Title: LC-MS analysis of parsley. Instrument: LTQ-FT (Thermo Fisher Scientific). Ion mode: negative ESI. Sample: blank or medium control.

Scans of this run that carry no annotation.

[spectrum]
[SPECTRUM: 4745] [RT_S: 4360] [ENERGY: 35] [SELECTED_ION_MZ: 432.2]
m/e | abundance
--- | ---
153.3 | 235
158.9 | 90
180.3 | 84
186.1 | 120
199.4 | 151
200.8 | 84
202.2 | 130
269.3 | 66
281.1 | 90
297.2 | 96
309.5 | 144
318.9 | 84
330.2 | 106
339.1 | 72
341.1 | 167
344.6 | 108
347.4 | 132
348.4 | 103
363.6 | 77
365.1 | 133
367.3 | 263
368.1 | 83
369.1 | 136
370.2 | 276
385.5 | 273
387.2 | 135
388.1 | 202
389.5 | 541
394.5 | 96
400.2 | 84
403.2 | 249
405.2 | 66
413.4 | 459
414.2 | 999
417.2 | 153
432.2 | 172

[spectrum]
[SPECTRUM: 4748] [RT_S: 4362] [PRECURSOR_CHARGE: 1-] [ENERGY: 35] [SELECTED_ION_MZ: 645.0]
m/e | abundance
--- | ---
581.0 | 999
599.2 | 25
608.5 | 27
625.0 | 21

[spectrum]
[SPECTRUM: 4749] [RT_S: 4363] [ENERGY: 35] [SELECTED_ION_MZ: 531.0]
m/e | abundance
--- | ---
169.0 | 106
200.0 | 53
202.0 | 403
203.0 | 80
229.7 | 195
238.3 | 129
244.1 | 67
246.3 | 68
269.2 | 215
281.0 | 580
292.1 | 96
321.2 | 100
331.1 | 297
341.6 | 77
381.1 | 80
390.3 | 78
395.1 | 86
397.5 | 108
417.6 | 55
434.0 | 119
440.7 | 102
441.5 | 152
451.2 | 53
457.3 | 63
459.2 | 126
469.4 | 100
470.2 | 80
471.4 | 177
486.0 | 999
487.2 | 552
491.2 | 53
494.3 | 278
511.1 | 149
512.5 | 185
513.3 | 128
515.4 | 130

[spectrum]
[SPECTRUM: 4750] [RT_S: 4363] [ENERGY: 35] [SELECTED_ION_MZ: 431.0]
m/e | abundance
--- | ---
169.0 | 410
170.1 | 80
171.3 | 42
172.1 | 46
195.4 | 46
199.2 | 100
205.6 | 178
219.0 | 69
227.2 | 80
230.9 | 133
272.4 | 58
281.0 | 780
285.6 | 43
301.1 | 65
323.2 | 46
325.0 | 102
332.0 | 42
336.1 | 198
339.3 | 84
341.3 | 251
342.5 | 121
353.3 | 69
356.9 | 50
369.3 | 135
370.1 | 122
385.6 | 885
386.3 | 210
387.3 | 355
391.1 | 92
392.1 | 54
395.2 | 269
399.3 | 88
411.1 | 146
412.3 | 502
413.2 | 999
414.9 | 103

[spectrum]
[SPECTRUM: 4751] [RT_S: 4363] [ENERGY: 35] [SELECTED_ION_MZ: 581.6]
m/e | abundance
--- | ---
169.0 | 177
219.0 | 231
221.9 | 50
269.1 | 253
275.2 | 100
281.1 | 994
299.5 | 120
319.1 | 151
331.0 | 999
338.1 | 66
368.9 | 59
381.1 | 971
382.2 | 121
431.0 | 316
447.8 | 64
449.4 | 73
451.8 | 101
459.1 | 87
482.3 | 81
493.4 | 70
497.6 | 57
502.3 | 59
523.5 | 194
535.5 | 308
536.4 | 49
537.7 | 69
538.3 | 65
543.2 | 115
544.5 | 54
545.1 | 98
546.3 | 314
547.5 | 60
562.4 | 90
563.4 | 68
564.1 | 94
572.7 | 71

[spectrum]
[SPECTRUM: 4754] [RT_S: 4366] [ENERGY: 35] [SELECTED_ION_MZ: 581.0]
m/e | abundance
--- | ---
203.8 | 55
219.0 | 196
269.1 | 139
279.3 | 42
281.0 | 999
297.4 | 53
319.1 | 443
331.0 | 620
354.1 | 37
381.2 | 377
382.0 | 145
397.7 | 66
411.4 | 40
421.3 | 37
431.1 | 120
451.2 | 58
457.3 | 102
458.3 | 84
493.3 | 39
494.9 | 53
512.6 | 61
518.4 | 37
520.1 | 86
521.2 | 95
523.6 | 48
534.3 | 718
535.2 | 240
536.4 | 69
537.3 | 313
542.3 | 63
544.4 | 169
545.4 | 100
553.1 | 58
562.1 | 120
563.5 | 329
567.1 | 47

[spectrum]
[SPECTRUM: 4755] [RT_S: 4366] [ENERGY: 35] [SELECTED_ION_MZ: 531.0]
m/e | abundance
--- | ---
200.0 | 58
202.0 | 261
230.0 | 183
243.1 | 66
246.2 | 121
265.2 | 48
269.0 | 166
281.1 | 249
292.1 | 93
320.1 | 64
330.8 | 104
359.3 | 54
365.9 | 146
379.8 | 86
380.8 | 150
416.2 | 60
434.1 | 87
439.5 | 47
442.2 | 169
443.3 | 77
445.3 | 48
458.0 | 48
468.4 | 92
471.8 | 124
473.4 | 52
483.9 | 69
485.0 | 140
486.1 | 999
487.0 | 171
494.1 | 198
495.5 | 143
501.6 | 131
511.8 | 188
512.6 | 82
513.7 | 100
531.2 | 81

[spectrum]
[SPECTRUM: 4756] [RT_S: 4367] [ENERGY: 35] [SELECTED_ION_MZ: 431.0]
m/e | abundance
--- | ---
141.1 | 197
143.2 | 112
159.1 | 90
168.9 | 456
171.0 | 82
225.2 | 117
239.4 | 103
243.3 | 289
259.2 | 175
262.9 | 200
277.1 | 98
281.1 | 383
300.1 | 139
306.9 | 78
311.3 | 82
350.1 | 93
357.0 | 162
358.5 | 136
359.3 | 160
362.7 | 107
371.1 | 448
384.0 | 108
385.2 | 655
386.4 | 294
387.1 | 234
388.3 | 82
392.1 | 214
394.2 | 98
395.3 | 693
401.9 | 133
410.7 | 290
412.3 | 999
413.2 | 722
414.1 | 200
415.1 | 277
422.0 | 118

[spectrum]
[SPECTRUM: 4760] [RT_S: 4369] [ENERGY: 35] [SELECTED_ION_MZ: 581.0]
m/e | abundance
--- | ---
168.7 | 86
171.0 | 48
201.2 | 41
215.4 | 38
218.0 | 42
230.1 | 48
231.1 | 64
233.2 | 32
251.2 | 62
269.0 | 285
281.1 | 999
305.9 | 82
319.2 | 80
331.2 | 187
367.3 | 42
375.3 | 40
379.2 | 155
381.0 | 538
382.2 | 152
390.1 | 46
437.2 | 54
454.2 | 36
464.3 | 38
474.5 | 34
496.4 | 56
507.5 | 56
534.2 | 285
535.4 | 222
536.7 | 145
537.5 | 56
543.6 | 60
552.6 | 36
560.9 | 72
562.8 | 198
563.7 | 44
565.0 | 66

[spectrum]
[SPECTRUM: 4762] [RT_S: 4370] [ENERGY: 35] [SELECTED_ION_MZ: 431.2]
m/e | abundance
--- | ---
131.1 | 81
146.1 | 137
153.1 | 187
169.0 | 999
173.1 | 280
197.9 | 157
259.1 | 142
261.3 | 151
269.2 | 143
275.3 | 81
281.1 | 631
291.1 | 102
299.4 | 126
301.5 | 125
327.0 | 81
339.2 | 302
341.4 | 100
357.4 | 140
359.2 | 135
363.2 | 201
363.9 | 86
364.8 | 116
369.2 | 91
371.3 | 209
373.5 | 230
385.2 | 618
386.0 | 216
387.3 | 848
389.3 | 307
391.0 | 202
395.1 | 223
401.1 | 116
409.8 | 173
412.5 | 527
413.3 | 730
415.4 | 216

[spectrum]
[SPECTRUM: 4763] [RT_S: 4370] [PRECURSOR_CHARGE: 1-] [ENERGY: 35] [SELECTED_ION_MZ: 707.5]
m/e | abundance
--- | ---
234.1 | 35
277.3 | 658
279.2 | 999
321.0 | 35
427.6 | 54
445.4 | 194
447.9 | 63
454.3 | 51
455.2 | 232
456.2 | 194
495.2 | 22
497.9 | 49
609.7 | 38
626.4 | 29
638.5 | 29
645.4 | 26
651.2 | 22
663.2 | 57
664.6 | 48
671.2 | 82
672.6 | 33
679.0 | 67
687.2 | 29
689.4 | 96

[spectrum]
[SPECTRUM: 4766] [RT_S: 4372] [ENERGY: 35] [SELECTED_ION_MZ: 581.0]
m/e | abundance
--- | ---
168.8 | 115
219.1 | 85
269.1 | 335
281.1 | 999
318.9 | 297
330.2 | 87
331.1 | 730
339.3 | 51
361.1 | 53
381.0 | 315
391.4 | 65
428.3 | 56
431.2 | 91
484.1 | 59
491.7 | 229
493.2 | 108
494.3 | 104
495.6 | 62
499.5 | 84
509.6 | 51
512.4 | 177
517.0 | 59
519.6 | 59
534.3 | 494
535.2 | 443
536.0 | 94
536.9 | 53
537.5 | 153
542.6 | 129
544.0 | 116
552.0 | 157
553.1 | 146
560.0 | 66
561.2 | 158
562.8 | 255
565.5 | 59

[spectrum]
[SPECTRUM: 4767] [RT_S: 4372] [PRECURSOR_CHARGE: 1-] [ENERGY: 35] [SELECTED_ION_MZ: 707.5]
m/e | abundance
--- | ---
261.4 | 31
275.6 | 40
277.3 | 621
279.2 | 999
396.0 | 41
404.9 | 32
415.4 | 40
420.1 | 31
445.2 | 42
447.0 | 33
454.3 | 211
455.2 | 409
456.2 | 133
457.2 | 79
575.0 | 28
577.1 | 64
583.0 | 77
589.2 | 24
602.9 | 34
638.9 | 55
641.2 | 31
643.0 | 116
644.6 | 50
649.6 | 54
662.1 | 31
662.8 | 27
669.5 | 53
671.2 | 157
672.1 | 31
688.9 | 73
689.9 | 25
699.8 | 91

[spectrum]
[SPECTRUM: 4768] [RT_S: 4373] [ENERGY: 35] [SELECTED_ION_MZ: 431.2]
m/e | abundance
--- | ---
138.2 | 37
169.0 | 672
170.3 | 177
178.0 | 33
229.2 | 46
257.2 | 107
262.9 | 50
267.8 | 112
269.2 | 144
271.1 | 112
277.2 | 126
281.0 | 463
283.1 | 115
331.3 | 87
341.4 | 78
343.3 | 127
352.9 | 50
359.2 | 46
365.3 | 42
367.7 | 223
369.0 | 69
371.4 | 480
374.5 | 46
384.3 | 119
385.0 | 999
386.2 | 79
387.3 | 673
391.2 | 88
395.5 | 46
397.5 | 181
401.6 | 171
403.1 | 203
411.0 | 62
413.3 | 644
415.2 | 62
421.5 | 37

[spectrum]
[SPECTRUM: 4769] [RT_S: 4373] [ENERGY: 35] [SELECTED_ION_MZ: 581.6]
m/e | abundance
--- | ---
169.0 | 99
184.7 | 113
218.9 | 170
269.2 | 254
270.1 | 61
281.1 | 559
282.1 | 97
300.7 | 54
319.1 | 514
320.1 | 48
331.0 | 436
339.3 | 184
351.5 | 48
355.4 | 139
356.2 | 48
367.4 | 110
381.1 | 999
382.0 | 152
389.0 | 48
431.0 | 225
492.2 | 117
493.5 | 62
494.3 | 79
502.0 | 66
513.0 | 80
513.7 | 62
523.5 | 96
524.3 | 73
535.0 | 598
535.9 | 98
537.2 | 264
547.4 | 89
553.0 | 77
555.3 | 91
563.5 | 130
564.4 | 117

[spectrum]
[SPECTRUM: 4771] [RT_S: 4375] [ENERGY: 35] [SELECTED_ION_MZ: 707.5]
m/e | abundance
--- | ---
208.9 | 21
277.2 | 676
278.8 | 241
279.4 | 999
419.6 | 36
429.7 | 23
441.3 | 25
445.3 | 147
447.2 | 84
454.1 | 435
455.2 | 718
456.2 | 553
457.3 | 141
475.2 | 39
505.4 | 40
527.1 | 36
531.1 | 68
559.4 | 21
569.2 | 36
607.3 | 21
643.0 | 32
652.5 | 30
660.8 | 22
661.6 | 27
666.9 | 46
669.6 | 28
671.2 | 331
672.3 | 43
686.7 | 137
688.2 | 94
688.9 | 34
689.6 | 43

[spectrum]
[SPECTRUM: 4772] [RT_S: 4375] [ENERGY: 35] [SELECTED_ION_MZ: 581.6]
m/e | abundance
--- | ---
169.0 | 225
192.8 | 60
201.5 | 51
219.1 | 229
231.2 | 50
243.1 | 78
269.5 | 85
281.0 | 999
312.5 | 57
319.1 | 167
330.2 | 98
331.1 | 942
373.1 | 72
381.0 | 646
382.2 | 223
383.3 | 92
407.4 | 60
431.3 | 114
440.1 | 146
445.0 | 107
454.2 | 51
455.3 | 130
486.3 | 53
495.1 | 170
507.2 | 60
519.3 | 189
521.9 | 139
523.5 | 57
527.8 | 57
534.9 | 534
537.0 | 132
537.7 | 259
545.3 | 220
547.6 | 60
563.3 | 385
564.0 | 197

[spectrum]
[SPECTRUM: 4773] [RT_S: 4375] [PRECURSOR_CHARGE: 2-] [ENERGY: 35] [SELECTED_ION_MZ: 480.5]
m/e | abundance
--- | ---
153.0 | 119
169.0 | 293
207.0 | 87
219.0 | 254
226.3 | 70
227.9 | 60
231.2 | 126
245.0 | 123
253.1 | 90
253.8 | 158
268.8 | 143
280.9 | 968
313.3 | 100
331.1 | 999
352.4 | 103
366.2 | 95
369.5 | 116
375.0 | 171
379.7 | 86
388.1 | 60
405.5 | 64
409.1 | 91
412.4 | 122
413.3 | 158
415.0 | 59
418.2 | 64
419.4 | 329
421.4 | 139
431.1 | 86
434.7 | 358
435.6 | 106
437.1 | 400
444.2 | 82
445.3 | 192
460.7 | 158
463.2 | 935

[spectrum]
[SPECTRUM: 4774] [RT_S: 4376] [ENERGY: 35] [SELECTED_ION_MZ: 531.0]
m/e | abundance
--- | ---
169.2 | 187
198.0 | 145
213.7 | 158
218.9 | 345
267.2 | 119
269.0 | 204
281.2 | 388
284.0 | 122
311.2 | 137
331.1 | 721
336.0 | 122
339.4 | 177
343.1 | 324
381.0 | 601
385.7 | 139
401.3 | 118
425.3 | 182
427.6 | 160
434.3 | 264
435.5 | 234
447.1 | 163
457.9 | 167
463.0 | 183
475.0 | 183
479.0 | 186
484.3 | 555
485.3 | 258
486.0 | 139
487.2 | 349
495.1 | 282
501.4 | 181
502.9 | 161
512.7 | 999
513.6 | 182
515.1 | 508
531.1 | 261

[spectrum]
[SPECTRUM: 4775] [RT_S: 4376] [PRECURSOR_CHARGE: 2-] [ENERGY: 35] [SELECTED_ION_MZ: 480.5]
m/e | abundance
--- | ---
169.0 | 999
211.8 | 60
219.2 | 268
227.2 | 73
228.0 | 39
231.2 | 77
242.1 | 99
250.1 | 49
269.2 | 99
281.1 | 675
330.9 | 508
348.0 | 110
389.0 | 98
389.9 | 103
394.2 | 163
396.1 | 66
398.1 | 163
413.5 | 82
419.1 | 143
421.4 | 262
422.3 | 196
429.9 | 66
434.5 | 260
436.1 | 286
437.3 | 55
442.2 | 170
444.1 | 93
460.3 | 126
461.1 | 71
462.4 | 651
463.5 | 283
464.4 | 266
480.2 | 345

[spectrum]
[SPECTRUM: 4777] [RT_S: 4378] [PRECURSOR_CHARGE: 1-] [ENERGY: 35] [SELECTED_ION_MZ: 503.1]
m/e | abundance
--- | ---
251.2 | 619
253.4 | 62
258.8 | 93
273.1 | 41
288.2 | 39
297.5 | 93
301.3 | 55
304.9 | 39
315.2 | 101
333.5 | 49
337.3 | 65
353.3 | 52
355.5 | 104
357.2 | 120
369.9 | 33
373.2 | 55
375.1 | 87
397.4 | 39
406.7 | 216
411.3 | 33
414.3 | 135
417.1 | 54
437.5 | 91
441.5 | 51
442.2 | 74
442.8 | 91
457.2 | 999
458.3 | 267
460.4 | 160
465.2 | 42
467.4 | 269
473.1 | 187
482.8 | 98
484.5 | 240
485.3 | 260
486.0 | 62

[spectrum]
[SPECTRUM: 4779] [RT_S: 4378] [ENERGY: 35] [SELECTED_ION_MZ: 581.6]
m/e | abundance
--- | ---
169.1 | 226
219.2 | 210
231.1 | 38
269.0 | 207
281.0 | 999
282.2 | 41
319.0 | 266
321.1 | 38
331.1 | 685
336.9 | 76
337.6 | 150
381.1 | 654
381.8 | 84
396.1 | 52
399.5 | 59
407.2 | 50
429.4 | 161
432.0 | 123
495.3 | 113
499.6 | 55
513.8 | 71
519.7 | 56
525.9 | 82
529.1 | 45
533.4 | 82
535.2 | 328
537.1 | 54
542.3 | 87
545.3 | 108
552.9 | 168
554.9 | 47
561.1 | 134
563.8 | 159
564.5 | 100
572.7 | 189
581.6 | 70

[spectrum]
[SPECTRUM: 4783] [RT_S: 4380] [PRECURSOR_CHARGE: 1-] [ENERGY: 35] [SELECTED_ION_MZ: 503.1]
m/e | abundance
--- | ---
161.9 | 48
195.2 | 28
224.9 | 30
251.1 | 999
257.2 | 88
259.4 | 76
271.0 | 47
279.1 | 53
301.2 | 26
313.1 | 33
318.2 | 103
353.2 | 44
355.0 | 46
373.3 | 44
378.1 | 35
385.4 | 44
386.6 | 26
389.1 | 81
394.2 | 44
401.2 | 28
405.1 | 53
413.2 | 182
418.8 | 74
440.8 | 152
443.3 | 143
449.3 | 27
453.3 | 98
457.0 | 186
458.6 | 156
459.5 | 146
463.0 | 30
466.8 | 65
472.5 | 44
475.2 | 28
484.1 | 180
485.2 | 144

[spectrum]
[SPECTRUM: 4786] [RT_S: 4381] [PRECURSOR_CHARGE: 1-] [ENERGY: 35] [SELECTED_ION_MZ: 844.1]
m/e | abundance
--- | ---
593.2 | 999

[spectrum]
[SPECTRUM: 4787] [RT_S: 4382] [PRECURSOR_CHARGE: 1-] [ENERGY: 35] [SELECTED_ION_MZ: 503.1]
m/e | abundance
--- | ---
185.6 | 70
225.0 | 39
245.1 | 124
251.2 | 959
252.2 | 999
260.2 | 39
267.1 | 39
315.3 | 60
317.3 | 42
320.3 | 28
366.0 | 81
376.0 | 64
390.5 | 50
412.4 | 37
424.1 | 70
436.1 | 78
441.4 | 98
442.1 | 88
456.6 | 60
458.4 | 229
460.3 | 312
461.8 | 189
463.0 | 42
464.1 | 35
468.1 | 204
481.0 | 64
483.6 | 64
485.3 | 147
486.7 | 119
489.0 | 49

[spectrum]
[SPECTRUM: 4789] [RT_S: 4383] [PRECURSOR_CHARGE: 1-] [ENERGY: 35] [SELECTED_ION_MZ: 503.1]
m/e | abundance
--- | ---
153.1 | 21
172.3 | 21
204.9 | 38
224.9 | 50
251.1 | 999
292.2 | 21
411.2 | 21
416.9 | 37
428.7 | 47
442.9 | 55
456.8 | 69
457.5 | 146
458.3 | 62
459.3 | 77
466.1 | 40
467.4 | 23
475.9 | 38
483.1 | 43
484.4 | 44
485.5 | 66
486.4 | 33
488.5 | 24

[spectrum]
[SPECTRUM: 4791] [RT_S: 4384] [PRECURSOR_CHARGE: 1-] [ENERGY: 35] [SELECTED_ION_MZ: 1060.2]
m/e | abundance
--- | ---
809.2 | 999

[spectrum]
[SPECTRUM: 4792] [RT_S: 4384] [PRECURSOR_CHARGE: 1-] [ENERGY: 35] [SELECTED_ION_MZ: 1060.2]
m/e | abundance
--- | ---
809.2 | 440
810.2 | 999

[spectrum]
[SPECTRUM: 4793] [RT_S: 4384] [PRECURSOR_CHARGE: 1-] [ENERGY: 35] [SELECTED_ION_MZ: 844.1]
m/e | abundance
--- | ---
593.2 | 999

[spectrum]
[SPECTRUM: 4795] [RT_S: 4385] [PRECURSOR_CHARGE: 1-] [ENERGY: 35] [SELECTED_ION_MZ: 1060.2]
m/e | abundance
--- | ---
809.2 | 999

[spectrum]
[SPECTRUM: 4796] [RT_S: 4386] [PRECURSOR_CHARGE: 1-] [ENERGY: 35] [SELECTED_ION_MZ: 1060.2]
m/e | abundance
--- | ---
809.2 | 769
810.2 | 999

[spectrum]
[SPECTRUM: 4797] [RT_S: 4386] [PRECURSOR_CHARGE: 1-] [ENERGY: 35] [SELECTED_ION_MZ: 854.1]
m/e | abundance
--- | ---
558.1 | 392
559.1 | 328
603.1 | 714
809.1 | 999
810.3 | 29

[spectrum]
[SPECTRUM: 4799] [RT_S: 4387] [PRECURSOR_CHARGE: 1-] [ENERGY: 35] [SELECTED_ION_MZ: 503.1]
m/e | abundance
--- | ---
161.0 | 46
190.1 | 55
207.3 | 53
221.5 | 30
227.1 | 23
251.0 | 743
252.1 | 999
283.3 | 37
305.2 | 34
350.2 | 44
394.2 | 66
423.8 | 87
425.5 | 25
435.9 | 77
442.9 | 23
444.4 | 37
458.2 | 206
460.5 | 22
465.2 | 32
468.5 | 32
476.5 | 53
482.0 | 21
485.2 | 85
486.3 | 75
488.0 | 25

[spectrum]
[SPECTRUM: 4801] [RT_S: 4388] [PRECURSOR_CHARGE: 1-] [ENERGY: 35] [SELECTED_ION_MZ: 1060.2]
m/e | abundance
--- | ---
809.1 | 999

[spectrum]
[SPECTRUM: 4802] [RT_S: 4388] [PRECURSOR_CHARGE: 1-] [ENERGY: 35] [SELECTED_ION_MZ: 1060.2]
m/e | abundance
--- | ---
809.2 | 999
810.1 | 940

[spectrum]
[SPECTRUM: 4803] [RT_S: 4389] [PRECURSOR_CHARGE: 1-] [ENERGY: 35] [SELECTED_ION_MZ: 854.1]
m/e | abundance
--- | ---
558.1 | 498
559.1 | 365
603.0 | 751
808.5 | 48
809.2 | 999
810.2 | 36

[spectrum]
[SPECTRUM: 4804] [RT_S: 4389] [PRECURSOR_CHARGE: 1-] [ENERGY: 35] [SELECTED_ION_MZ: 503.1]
m/e | abundance
--- | ---
185.2 | 41
229.7 | 44
245.0 | 55
251.2 | 964
252.2 | 999
273.2 | 50
296.8 | 73
301.2 | 42
311.1 | 96
354.8 | 137
367.2 | 84
386.2 | 73
387.5 | 57
390.3 | 88
391.2 | 36
408.8 | 31
416.4 | 29
431.4 | 29
436.0 | 52
436.9 | 67
440.6 | 36
442.3 | 140
453.1 | 36
458.1 | 249
460.0 | 196
463.8 | 62
468.5 | 75
478.6 | 44
484.0 | 59
485.4 | 245
486.3 | 67
487.2 | 102
503.4 | 91

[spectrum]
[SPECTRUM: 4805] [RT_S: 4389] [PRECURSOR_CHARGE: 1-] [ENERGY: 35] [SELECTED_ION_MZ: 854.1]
m/e | abundance
--- | ---
558.1 | 135
559.1 | 480
560.1 | 253
603.2 | 264
604.2 | 548
809.4 | 69
810.2 | 999
811.3 | 38

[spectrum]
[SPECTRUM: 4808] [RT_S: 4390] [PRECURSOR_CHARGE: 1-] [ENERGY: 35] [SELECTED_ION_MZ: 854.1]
m/e | abundance
--- | ---
558.1 | 369
559.1 | 338
603.0 | 642
809.2 | 999
810.1 | 24

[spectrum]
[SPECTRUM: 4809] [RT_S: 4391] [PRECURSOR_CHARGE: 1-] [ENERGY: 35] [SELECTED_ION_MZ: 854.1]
m/e | abundance
--- | ---
558.3 | 215
559.2 | 324
560.2 | 216
603.1 | 217
604.1 | 481
809.2 | 34
810.2 | 999
811.2 | 37
